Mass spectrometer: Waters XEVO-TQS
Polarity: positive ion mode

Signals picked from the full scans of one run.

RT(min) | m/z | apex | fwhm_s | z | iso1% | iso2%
13.09 | 362.546 | 4.6e7 | 54 | - | - | -
13.09 | 457.630 | 3.2e7 | 14 | - | - | -
13.09 | 388.192 | 2.8e7 | 32 | 2 | 49 | -
13.09 | 388.507 | 2.7e7 | 30 | 2 | 30 | -
13.09 | 388.318 | 2.7e7 | 36 | 2 | 34 | -
13.09 | 388.255 | 2.7e7 | 36 | 2 | 36 | -
13.09 | 387.940 | 2.7e7 | 36 | - | - | -
13.09 | 388.129 | 2.6e7 | 34 | 2 | 67 | -
13.09 | 388.444 | 2.6e7 | 36 | 2 | 29 | -
13.09 | 388.381 | 2.6e7 | 38 | 2 | 37 | -
13.09 | 388.066 | 2.5e7 | 38 | - | - | -
13.09 | 388.003 | 2.4e7 | 42 | - | - | -
13.12 | 486.236 | 1.3e8 | 42 | - | - | -
13.12 | 486.299 | 1.3e8 | 46 | 2 | 97 | -
13.12 | 486.362 | 1.3e8 | 42 | 2 | 86 | -
13.12 | 486.425 | 1.3e8 | 44 | 2 | 78 | -
13.12 | 486.488 | 1.3e8 | 42 | 2 | 72 | -
13.12 | 486.551 | 1.3e8 | 42 | 2 | 77 | -
13.12 | 486.677 | 1.3e8 | 36 | 2 | 74 | -
13.12 | 486.614 | 1.3e8 | 40 | 2 | 74 | -
13.12 | 486.173 | 1.3e8 | 42 | - | - | -
13.12 | 485.984 | 1.3e8 | 38 | - | - | -
13.12 | 486.047 | 1.3e8 | 40 | - | - | -
13.12 | 486.110 | 1.3e8 | 42 | - | - | -
13.12 | 485.921 | 1.3e8 | 36 | - | - | -
13.12 | 485.858 | 1.3e8 | 26 | - | - | -
13.12 | 485.795 | 1.3e8 | 24 | - | - | -
13.12 | 459.331 | 1.3e8 | 18 | 2 | 28 | -
13.12 | 487.433 | 1.0e8 | 20 | 1 | 23 | -
13.12 | 487.559 | 1.0e8 | 16 | 1 | 20 | -
13.12 | 459.961 | 2.7e7 | 16 | - | - | -
13.12 | 488.063 | 2.5e7 | 22 | 2 | 86 | -
13.12 | 487.937 | 2.4e7 | 20 | 1 | 19 | -
13.15 | 486.740 | 1.3e8 | 24 | 2 | 73 | -
13.15 | 485.732 | 1.1e8 | 18 | - | - | -
13.15 | 487.496 | 1.0e8 | 18 | 1 | 21 | -
13.15 | 485.669 | 4.2e7 | 16 | - | - | -
13.22 | 303.816 | 1.3e8 | 88 | - | - | -
13.25 | 304.509 | 1.3e8 | 90 | - | - | -
13.25 | 305.202 | 5.8e7 | 72 | - | - | -
13.25 | 304.824 | 5.7e7 | 76 | - | - | -
13.25 | 304.950 | 5.3e7 | 74 | - | - | -
13.35 | 303.816 | 1.3e8 | 88 | - | - | -
13.35 | 305.076 | 5.5e7 | 76 | 2 | 59 | -
13.42 | 305.454 | 5.1e7 | 80 | - | - | -
13.45 | 304.761 | 5.9e7 | 76 | - | - | -
13.45 | 305.391 | 5.5e7 | 74 | - | - | -
13.45 | 304.887 | 5.1e7 | 76 | - | - | -
13.49 | 305.328 | 5.4e7 | 80 | - | - | -
13.52 | 304.509 | 1.3e8 | 90 | 2 | 42 | -
13.52 | 303.753 | 1.3e8 | 82 | - | - | -
13.52 | 303.690 | 1.3e8 | 76 | - | - | -
13.52 | 304.572 | 1.3e8 | 74 | - | - | -
13.52 | 304.635 | 9.3e7 | 80 | - | - | -
13.52 | 303.627 | 8.1e7 | 68 | - | - | -
13.52 | 304.698 | 7.2e7 | 76 | - | - | -
13.52 | 305.265 | 6.0e7 | 74 | - | - | -
13.52 | 305.139 | 5.9e7 | 78 | - | - | -
13.52 | 305.517 | 4.6e7 | 76 | - | - | -
13.59 | 361.601 | 1.3e8 | 86 | - | - | -
